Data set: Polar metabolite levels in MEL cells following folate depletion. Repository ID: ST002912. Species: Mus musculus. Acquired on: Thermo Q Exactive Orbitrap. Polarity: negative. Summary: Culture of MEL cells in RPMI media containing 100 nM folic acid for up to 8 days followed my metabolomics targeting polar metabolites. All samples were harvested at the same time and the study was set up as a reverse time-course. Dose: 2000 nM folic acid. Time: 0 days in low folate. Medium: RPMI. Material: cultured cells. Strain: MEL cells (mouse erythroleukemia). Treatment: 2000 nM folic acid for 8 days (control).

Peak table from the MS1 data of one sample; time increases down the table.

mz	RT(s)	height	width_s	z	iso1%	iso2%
130.958	536	4.3e5	27	-	-	-
152.989	536	3.7e5	18	-	-	-
142.051	536	3.0e5	29	-	-	-
113.000	536	3.0e5	27	-	-	-
199.051	536	2.9e5	11	-	-	-
118.015	536	2.8e5	16	-	-	-
551.173	536	2.6e5	11	-	-	-
329.154	536	2.6e5	18	-	-	-
162.071	536	2.6e5	11	-	-	-
172.026	536	2.5e5	14	-	-	-
249.110	536	2.5e5	9	-	-	-
207.015	536	2.4e5	27	-	-	-
144.031	536	1.9e5	36	-	-	-
132.955	536	1.7e5	27	-	-	-
127.015	536	1.7e5	20	-	-	-
183.007	536	1.6e5	27	-	-	-
182.010	536	1.2e5	16	-	-	-
74.025	536	1.1e5	11	-	-	-
664.121	538	5.7e5	16	-	-	-
116.036	538	5.5e5	32	-	-	-
242.008	538	5.5e5	29	-	-	-
247.005	538	4.6e5	32	-	-	-
352.029	538	3.6e5	16	-	-	-
227.110	538	3.5e5	9	-	-	-
124.988	538	3.5e5	18	-	-	-
208.003	538	3.3e5	16	-	-	-
188.021	538	3.0e5	18	-	-	-
227.088	538	2.6e5	20	-	-	-
210.034	538	2.4e5	32	-	-	-
96.967	538	2.2e5	11	-	-	-
187.098	538	2.0e5	18	-	-	-
132.031	538	1.7e5	23	-	-	-
110.899	538	1.5e5	9	-	-	-
229.109	538	1.5e5	11	-	-	-
78.959	538	1.0e5	11	-	-	-
96.995	538	8.1e4	18	-	-	-
350.032	540	4.8e5	16	-	-	-
83.014	540	4.8e5	123	-	-	-
223.998	540	4.3e5	34	-	-	-
126.904	540	3.9e5	11	-	-	-
127.999	540	3.2e5	32	-	-	-
367.107	540	3.0e5	14	-	-	-
166.044	540	3.0e5	14	-	-	-
211.084	540	2.4e5	9	-	-	-
394.082	540	2.2e5	16	-	-	-
319.008	540	2.0e5	14	-	-	-
154.015	540	1.8e5	18	-	-	-
159.067	540	1.7e5	25	-	-	-
173.082	540	1.7e5	29	-	-	-
225.995	540	1.3e5	11	-	-	-
96.944	540	1.1e5	7	-	-	-
162.041	540	1.1e5	20	-	-	-
136.864	543	5.5e5	25	-	-	-
162.840	543	4.6e5	16	-	-	-
160.842	543	4.5e5	14	-	-	-
274.982	543	3.8e5	11	-	-	-
200.021	543	3.2e5	20	-	-	-
766.115	543	2.9e5	16	-	-	-
108.938	543	2.5e5	14	-	-	-
82.954	543	2.2e5	18	-	-	-
136.892	543	2.0e5	11	-	-	-
327.058	543	1.9e5	9	-	-	-
448.124	543	1.7e5	11	-	-	-
378.087	543	1.6e5	14	-	-	-
226.049	543	1.3e5	9	-	-	-
248.024	543	1.2e5	14	-	-	-
208.047	543	1.2e5	29	-	-	-
506.083	543	5.8e4	7	-	-	-
199.806	545	5.6e5	14	-	-	-
197.023	545	5.1e5	14	-	-	-
382.552	545	3.8e5	25	-	-	-
254.016	545	3.3e5	18	-	-	-
92.048	545	3.0e5	11	-	-	-
378.074	545	2.8e5	16	-	-	-
357.069	545	2.5e5	9	-	-	-
243.028	545	1.9e5	14	-	-	-
201.803	545	1.4e5	11	-	-	-
112.041	545	1.1e5	14	-	-	-
353.037	545	9.5e4	11	-	-	-
319.032	545	6.8e4	11	-	-	-
694.134	547	5.1e5	23	1	35	-
380.049	547	2.2e5	16	-	-	-
337.042	547	2.2e5	16	-	-	-
346.562	547	2.1e5	14	-	-	-
135.971	547	2.0e5	18	-	-	-
100.004	547	1.8e5	25	-	-	-
114.056	547	1.7e5	18	-	-	-
125.900	547	1.7e5	9	-	-	-
365.055	547	1.5e5	11	-	-	-
283.031	547	1.5e5	18	-	-	-
156.968	547	1.2e5	11	-	-	-
398.059	547	1.2e5	14	-	-	-
111.020	547	1.0e5	11	-	-	-
137.941	547	1.0e5	16	-	-	-
143.072	547	9.3e4	16	-	-	-
76.970	549	3.6e5	20	-	-	-
397.081	549	3.0e5	16	-	-	-
96.978	549	2.3e5	20	-	-	-
143.108	549	1.4e5	16	-	-	-
157.051	549	8.5e4	16	-	-	-
185.082	549	7.8e4	9	-	-	-
336.329	549	7.4e4	9	-	-	-
372.973	549	7.1e4	9	-	-	-
186.979	549	5.3e4	9	-	-	-
119.035	552	5.2e5	45	-	-	-
161.046	552	4.1e5	16	-	-	-
321.047	552	3.6e5	18	-	-	-
121.030	552	3.3e5	18	-	-	-
143.035	552	2.8e5	18	-	-	-
408.061	552	2.1e5	16	-	-	-
406.045	552	1.8e5	11	-	-	-
227.202	552	1.8e5	18	-	-	-
115.040	552	1.7e5	20	-	-	-
374.115	552	1.7e5	11	-	-	-
74.962	552	1.5e5	14	-	-	-
256.237	552	1.4e5	14	-	-	-
116.960	552	1.4e5	16	-	-	-
144.976	552	1.4e5	14	-	-	-
692.118	552	1.1e5	9	-	-	-
149.046	552	1.0e5	11	-	-	-
253.218	552	1.0e5	11	-	-	-
379.017	552	9.4e4	9	-	-	-
101.061	552	9.4e4	14	-	-	-
368.039	552	8.7e4	9	-	-	-
116.973	552	7.2e4	9	-	-	-
172.971	552	6.8e4	9	-	-	-
141.017	552	6.2e4	11	-	-	-
85.005	552	4.1e4	9	-	-	-
95.980	554	4.1e5	20	-	-	-
486.057	554	3.5e5	9	-	-	-
409.045	554	3.0e5	11	-	-	-
318.078	554	2.9e5	16	-	-	-
130.088	554	2.4e5	20	-	-	-
296.026	554	1.8e5	9	-	-	-
327.132	554	1.7e5	11	-	-	-
131.024	554	1.4e5	20	-	-	-
152.981	554	1.4e5	11	-	-	-
241.218	554	1.2e5	16	-	-	-
216.052	554	1.2e5	9	-	-	-
408.048	554	1.1e5	7	-	-	-
134.047	554	1.1e5	16	-	-	-
156.031	554	1.0e5	18	-	-	-
115.077	554	9.0e4	9	-	-	-
292.014	554	8.0e4	14	-	-	-
504.068	554	6.1e4	7	-	-	-
298.037	556	5.8e5	11	-	-	-
390.050	556	3.4e5	23	-	-	-
73.570	556	3.3e5	9	-	-	-
203.021	556	2.9e5	7	-	-	-
172.959	556	2.8e5	16	-	-	-
73.569	556	2.4e5	7	-	-	-
234.008	556	2.4e5	9	-	-	-
283.265	556	1.8e5	18	-	-	-
684.089	556	1.7e5	9	-	-	-
390.038	556	1.4e5	16	-	-	-
307.035	556	1.4e5	9	-	-	-
129.092	556	1.1e5	7	-	-	-
116.072	556	1.1e5	16	-	-	-
389.054	556	8.8e4	14	-	-	-
166.055	558	4.4e5	18	-	-	-
110.025	558	3.3e5	23	-	-	-
146.059	558	2.6e5	9	-	-	-
382.064	558	2.5e5	9	-	-	-
319.080	558	2.4e5	9	-	-	-
157.124	558	2.1e5	20	-	-	-
519.097	561	1.6e5	9	-	-	-
501.218	566	5.3e4	29	-	-	-
515.233	566	3.8e4	29	-	-	-
517.143	571	2.9e4	18	-	-	-
505.081	571	2.5e4	11	-	-	-
506.054	580	4.0e4	11	-	-	-
507.097	580	2.9e4	16	1	24	-
134.048	588	5.1e5	11	-	-	-
125.900	590	5.2e5	11	-	-	-
527.127	592	2.8e5	9	-	-	-
91.745	592	2.1e5	9	-	-	-
514.113	594	4.3e4	11	-	-	-
512.180	594	2.8e4	9	-	-	-
202.004	595	5.8e5	14	-	-	-
331.047	595	4.0e5	11	-	-	-
360.026	595	3.7e5	16	-	-	-
278.003	597	3.6e5	16	-	-	-
200.026	597	3.0e5	16	-	-	-
72.993	597	2.2e5	30	-	-	-
507.080	597	1.6e5	9	-	-	-
386.067	599	5.5e5	53	-	-	-
558.067	599	4.4e5	9	-	-	-
116.036	599	2.7e5	55	-	-	-
142.051	599	2.6e5	11	-	-	-
267.073	601	4.8e5	16	-	-	-
315.097	601	3.0e5	9	-	-	-
114.020	601	2.6e5	18	-	-	-
161.010	601	2.5e5	64	-	-	-
182.965	601	2.1e5	11	-	-	-
294.030	601	2.0e5	46	-	-	-
113.000	601	1.6e5	30	-	-	-
389.015	601	1.0e5	14	-	-	-
517.142	603	3.0e4	16	1	25	-
330.045	604	5.3e5	11	-	-	-
96.978	604	3.8e5	59	-	-	-
